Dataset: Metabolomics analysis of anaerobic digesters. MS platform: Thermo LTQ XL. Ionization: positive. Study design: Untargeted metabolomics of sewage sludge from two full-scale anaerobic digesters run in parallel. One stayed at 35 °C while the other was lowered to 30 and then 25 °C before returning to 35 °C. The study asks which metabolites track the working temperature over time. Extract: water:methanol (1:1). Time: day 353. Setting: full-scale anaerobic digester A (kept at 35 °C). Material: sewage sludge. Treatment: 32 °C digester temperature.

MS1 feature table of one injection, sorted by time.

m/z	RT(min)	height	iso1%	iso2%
268.103	21.35	1.4e4	-	-
96.921	21.35	8.7e3	-	-
166.116	21.37	1.0e4	-	-
59.061	21.38	2.4e4	-	-
286.107	21.38	2.1e4	-	-
164.140	21.38	1.5e4	-	-
114.892	21.38	7.4e3	-	-
164.106	21.41	8.4e4	-	-
222.004	21.41	7.7e3	-	-
163.132	21.41	7.2e3	-	-
268.102	21.44	1.2e4	-	-
98.975	21.44	1.0e4	-	-
207.159	21.44	7.5e3	-	-
165.109	21.46	3.7e5	-	-
120.966	21.49	1.8e4	-	-
112.896	21.49	1.5e4	-	-
260.044	21.49	9.3e3	-	-
158.985	21.49	7.5e3	-	-
104.992	21.52	1.2e4	-	-
163.968	21.53	3.4e4	-	-
286.107	21.53	2.0e4	-	-
64.015	21.55	2.8e5	-	-
325.072	21.55	1.4e4	-	-
286.128	21.55	1.0e4	-	-
372.347	21.55	8.1e3	-	-
193.143	21.56	8.3e3	-	-
218.996	21.56	7.7e3	-	-
195.122	21.56	7.2e3	-	-
151.096	21.58	7.9e3	-	-
60.044	21.59	3.6e5	-	-
164.107	21.59	1.0e5	-	-
59.061	21.59	2.4e4	-	-
80.993	21.59	8.0e3	-	-
438.378	21.59	7.3e3	-	-
81.987	21.61	2.4e4	-	-
268.102	21.64	1.4e4	-	-
609.176	21.64	1.1e4	-	-
146.094	21.67	2.0e4	-	-
242.088	21.67	1.4e4	-	-
60.057	21.67	9.2e3	-	-
286.129	21.67	8.2e3	-	-
164.080	21.68	1.8e4	-	-
77.071	21.70	1.4e4	-	-
370.331	21.70	9.7e3	-	-
146.099	21.73	1.4e4	-	-
165.109	21.75	3.7e5	-	-
180.978	21.75	1.9e4	-	-
146.094	21.75	1.9e4	-	-
330.336	21.75	7.7e3	-	-
218.996	21.75	7.3e3	-	-
114.893	21.76	8.5e3	-	-
268.097	21.78	2.7e4	-	-
114.091	21.78	1.9e4	-	-
309.098	21.78	7.4e3	-	-
326.068	21.79	1.8e4	-	-
382.028	21.79	1.2e4	-	-
64.015	21.82	2.7e5	-	-
158.996	21.82	2.5e4	-	-
507.328	21.84	8.4e3	-	-
326.066	21.85	1.6e4	-	-
384.082	21.85	1.4e4	-	-
164.079	21.85	9.8e3	-	-
164.091	21.87	8.3e3	-	-
419.278	21.88	1.3e4	39	-
330.336	21.88	8.9e3	-	-
286.098	21.88	8.0e3	-	-
88.075	21.90	7.3e4	-	-
268.103	21.90	1.6e4	-	-
96.921	21.90	1.1e4	-	-
391.284	21.90	1.1e4	-	-
260.043	21.90	7.6e3	-	-
289.112	21.91	1.2e4	-	-
164.113	21.94	8.0e4	-	-
325.073	21.96	1.8e4	-	-
194.695	21.96	7.3e3	-	-
286.128	21.97	1.0e4	-	-
286.129	21.97	8.9e3	-	-
131.162	21.97	8.1e3	-	-
166.106	21.98	2.3e5	-	-
56.049	21.98	8.8e3	-	-
243.287	22.00	8.8e3	-	-
268.098	22.02	2.0e4	-	-
164.139	22.02	9.8e3	-	-
83.060	22.02	8.9e3	-	-
124.087	22.03	1.1e4	-	-
164.107	22.05	1.1e5	-	-
164.107	22.05	9.7e4	-	-
170.128	22.05	2.1e4	-	-
286.120	22.05	1.9e4	-	-
286.107	22.05	1.8e4	-	-
60.044	22.06	3.7e5	-	-
146.094	22.08	2.0e4	-	-
288.117	22.08	1.6e4	-	-
247.209	22.08	7.8e3	-	-
112.895	22.09	2.7e4	-	-
114.091	22.09	1.1e4	-	-
289.113	22.09	9.6e3	-	-
325.073	22.11	1.6e4	-	-
82.970	22.11	7.9e3	-	-
64.015	22.12	2.8e5	-	-
